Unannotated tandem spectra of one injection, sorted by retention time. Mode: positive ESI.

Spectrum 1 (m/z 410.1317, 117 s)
SMALL (0-8%) | 190.000,191.007,195.010,204.017,229.027,232.015,245.023,261.013,273.019,277.042,289.017,307.063,320.087,336.110
MEDIUM (8-33%) | 247.039,276.038,319.028,319.088,335.114
LARGE (33-100%) | 260.011,275.035,334.111

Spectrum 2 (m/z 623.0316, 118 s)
SMALL (0-8%) | 289.929,351.951,353.946,457.979
MEDIUM (8-33%) | 331.944,393.965,413.968,415.965,455.985,475.988,541.009,558.015
LARGE (33-100%) | 477.985,540.004,623.032

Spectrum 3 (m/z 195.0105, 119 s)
SMALL (0-8%) | 67.995,70.950,77.980,109.002,121.003,146.985,152.991,179.986,192.994
MEDIUM (8-33%) | 81.003,95.993,106.986,124.995,137.000,149.002,164.998,167.013
LARGE (33-100%) | 111.018,123.991,139.016,151.989,195.011

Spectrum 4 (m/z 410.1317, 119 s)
SMALL (0-8%) | 183.045,191.009,195.011,229.028,247.039,261.014,273.019,277.042,289.017,291.033,305.049,307.064,320.090,336.112
MEDIUM (8-33%) | 245.023,276.039,319.028,319.088,335.115
LARGE (33-100%) | 260.012,275.035,334.112

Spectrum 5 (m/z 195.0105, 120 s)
SMALL (0-8%) | 67.994,70.950,81.004,106.988,109.002,118.987,121.004,124.994,140.020,146.984,152.992,192.995
MEDIUM (8-33%) | 95.993,137.001,149.001,167.013
LARGE (33-100%) | 111.018,123.991,139.016,151.988,164.997,195.010

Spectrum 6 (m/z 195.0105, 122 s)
SMALL (0-8%) | 70.949,81.003,95.993,106.985,109.001,112.022,118.988,121.004,124.995,140.019,142.002,179.986,192.994
MEDIUM (8-33%) | 137.000,149.001,164.997,167.012
LARGE (33-100%) | 111.018,123.991,139.016,151.988,195.010

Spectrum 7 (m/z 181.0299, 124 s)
MEDIUM (8-33%) | 65.007,77.009,79.024,91.027,94.013,105.015,109.038,119.994,122.011,123.018,125.036,133.005,136.996,137.036,139.014,149.002,151.016,163.018,181.028
LARGE (33-100%) | 95.022,109.002,121.004

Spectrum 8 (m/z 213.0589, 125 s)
SMALL (0-8%) | 65.008,78.988,83.020,93.004,105.017,110.010,123.020,139.053,151.017
MEDIUM (8-33%) | 77.009,79.025,82.013,91.997,95.021,97.037,107.023,111.018,121.004,123.990,125.035
LARGE (33-100%) | 135.020,153.033

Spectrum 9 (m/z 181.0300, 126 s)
SMALL (0-8%) | 136.999
MEDIUM (8-33%) | 65.008,77.008,79.024,91.997,94.012,95.021,105.009,109.038,119.995,123.020,133.005,135.021,137.036,139.014,149.001,151.016,163.019,181.032
LARGE (33-100%) | 109.002,121.004,122.011

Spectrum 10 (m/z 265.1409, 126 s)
SMALL (0-8%) | 81.007,103.024,105.044,109.039,111.054,116.045,121.060,128.036,131.026,145.081,147.057,152.999,154.027,171.013,179.009,182.030,192.048
MEDIUM (8-33%) | 84.999,139.015,166.065
LARGE (33-100%) | 72.051,120.056

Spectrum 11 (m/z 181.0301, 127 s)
SMALL (0-8%) | 137.036
MEDIUM (8-33%) | 65.008,77.009,91.997,93.007,94.013,95.021,105.009,109.002,119.995,122.010,123.019,125.036,133.004,135.020,136.999,139.014,151.016,153.032,163.018,181.030
LARGE (33-100%) | 121.004

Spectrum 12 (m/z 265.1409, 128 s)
SMALL (0-8%) | 95.021,105.006,119.062,121.002,131.025,149.038,154.026,161.039,163.017,173.044,177.034,181.029,194.066,201.035,207.046,222.058
MEDIUM (8-33%) | 85.000,103.028,121.060,166.065
LARGE (33-100%) | 72.050,120.056

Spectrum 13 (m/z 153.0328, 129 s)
SMALL (0-8%) | 63.999,66.984,79.993,82.012,95.022,105.017,111.017,121.003,138.013,153.033
MEDIUM (8-33%) | 68.965,77.008,91.997,94.985,97.036,107.023,110.012,125.035,135.020,137.000,140.995
LARGE (33-100%) | 122.983

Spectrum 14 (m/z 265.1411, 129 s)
SMALL (0-8%) | 91.024,103.028,105.005,105.042,107.022,121.060,129.047,131.026,136.037,137.020,139.014,149.038,152.047,152.998,153.033,175.019,203.039,207.047
MEDIUM (8-33%) | 85.000,166.067
LARGE (33-100%) | 72.050,120.056

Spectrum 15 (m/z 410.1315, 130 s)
SMALL (0-8%) | 190.001,191.009,227.109,229.027,232.014,245.023,247.039,261.014,262.011,273.021,277.043,307.063,320.090,336.112
MEDIUM (8-33%) | 276.039,319.028,319.088,335.114
LARGE (33-100%) | 260.011,275.035,334.112

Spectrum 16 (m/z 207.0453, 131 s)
MEDIUM (8-33%) | 119.034,139.015,143.037,144.044,159.034,160.996,162.071,164.015,167.013,175.010,177.025,181.972,186.005,192.006,199.034
LARGE (33-100%) | 133.030,162.004,163.011,176.021,190.001,191.009,204.016

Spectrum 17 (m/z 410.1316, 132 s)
SMALL (0-8%) | 136.038,190.001,191.009,227.110,232.015,245.023,277.039,291.032,307.063,320.090,336.114
MEDIUM (8-33%) | 247.039,261.014,276.039,319.028,319.088,335.115
LARGE (33-100%) | 260.011,275.035,334.112

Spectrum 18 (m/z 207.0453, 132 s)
MEDIUM (8-33%) | 134.033,143.039,146.037,159.033,160.997,162.069,164.017,167.013,171.034,176.019,181.972,186.005,187.013,192.015,199.032,203.007,204.017
LARGE (33-100%) | 133.028,162.003,163.012,190.001,191.009

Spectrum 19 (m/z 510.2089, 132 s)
SMALL (0-8%) | 127.026,131.023,146.041,159.985,200.058,217.071,231.028,288.053,306.064,381.160
MEDIUM (8-33%) | 99.028,153.043,177.998,181.041,195.025,256.078,274.089,278.128
LARGE (33-100%) | 130.026,145.038,177.013,199.054

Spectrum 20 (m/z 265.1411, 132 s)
SMALL (0-8%) | 103.028,105.043,107.022,116.045,119.060,121.061,131.024,131.060,137.038,147.057,153.032,157.082,181.031,203.012,249.035
MEDIUM (8-33%) | 86.032,105.007,166.065,207.049
LARGE (33-100%) | 72.050,85.000,120.055

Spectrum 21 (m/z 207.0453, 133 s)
SMALL (0-8%) | 105.041,107.022,139.015,160.055,181.974,186.005
MEDIUM (8-33%) | 134.033,143.038,147.044,162.003,163.013,167.013,175.015,176.023,190.002,199.031,204.016,205.024
LARGE (33-100%) | 133.029,146.038,162.071,191.008

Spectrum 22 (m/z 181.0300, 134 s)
SMALL (0-8%) | 94.984,107.023,111.018,118.989,122.984,135.991,153.033
MEDIUM (8-33%) | 65.006,77.009,91.997,93.005,94.014,105.009,109.002,119.996,122.011,133.006,135.022,151.017,163.018,181.030
LARGE (33-100%) | 121.003

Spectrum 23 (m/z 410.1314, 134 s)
SMALL (0-8%) | 153.032,181.029,261.015,281.086,289.015,320.088,336.111
MEDIUM (8-33%) | 136.038,162.020,197.096,227.109,245.023,247.040,273.020,276.039,277.049,319.028,319.087,335.117
LARGE (33-100%) | 260.011,275.035,334.113

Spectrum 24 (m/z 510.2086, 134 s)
SMALL (0-8%) | 127.026,131.025,146.041,157.114,200.058,217.067,283.136,306.064,381.162
MEDIUM (8-33%) | 99.027,130.026,153.042,177.997,181.038,195.025,199.054,251.074,256.078,274.090,278.130
LARGE (33-100%) | 145.038,177.013

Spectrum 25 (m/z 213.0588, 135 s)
SMALL (0-8%) | 79.025,94.013,105.017,109.038,110.010,136.024,139.052
MEDIUM (8-33%) | 65.007,77.008,78.988,82.012,91.997,93.005,95.021,97.037,111.018,121.004,123.991,125.035
LARGE (33-100%) | 107.022,135.020,153.033

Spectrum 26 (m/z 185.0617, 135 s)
SMALL (0-8%) | 79.025,82.012,83.021,98.008,99.017,105.019,109.002,111.053,122.982,123.019,126.003,139.052,140.024
MEDIUM (8-33%) | 69.002,95.021,97.038,111.018,113.034,141.031,167.049
LARGE (33-100%) | 124.999,125.035

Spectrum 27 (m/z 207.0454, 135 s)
SMALL (0-8%) | 79.021,81.040,109.025,120.060,134.074,135.020,136.998,148.051,160.052,163.011,163.076,191.006,203.003
MEDIUM (8-33%) | 115.031,121.044,134.036,136.053,146.037,147.047,164.051
LARGE (33-100%) | 133.028,162.070

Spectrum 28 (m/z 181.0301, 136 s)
SMALL (0-8%) | 65.007,91.999,107.021,118.987,122.982,123.018,125.034,135.020,135.993,149.001,181.030
MEDIUM (8-33%) | 77.009,93.005,94.013,105.010,109.003,119.994,133.005,151.017,163.018
LARGE (33-100%) | 121.004,122.010

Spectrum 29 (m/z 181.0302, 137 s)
SMALL (0-8%) | 95.020,107.020,133.005,135.021,137.035,181.029
MEDIUM (8-33%) | 65.008,77.009,91.997,93.005,94.013,94.985,105.008,109.002,118.987,122.011,122.983,124.999,135.992,151.017,163.019
LARGE (33-100%) | 121.004

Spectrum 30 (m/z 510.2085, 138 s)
SMALL (0-8%) | 131.025,146.041,200.057,211.053,231.027,278.130,288.053,306.064
MEDIUM (8-33%) | 99.028,127.026,153.043,177.013,177.997,181.041,195.025,199.053,251.076,256.078,274.091,283.139
LARGE (33-100%) | 130.026,145.039

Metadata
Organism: Pycnoporellus fulgens
Mass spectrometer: impact HD
Study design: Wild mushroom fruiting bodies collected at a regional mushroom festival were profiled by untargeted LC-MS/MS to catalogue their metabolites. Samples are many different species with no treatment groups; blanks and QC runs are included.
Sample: setting: wild collected, mushroom festival, rural; material: mushroom fruiting body tissue; extract: methanol
Project: Mount Pisgah Mushrooms 2019 Samples
Tags: Mushrooms, Mount Pisgah
MassIVE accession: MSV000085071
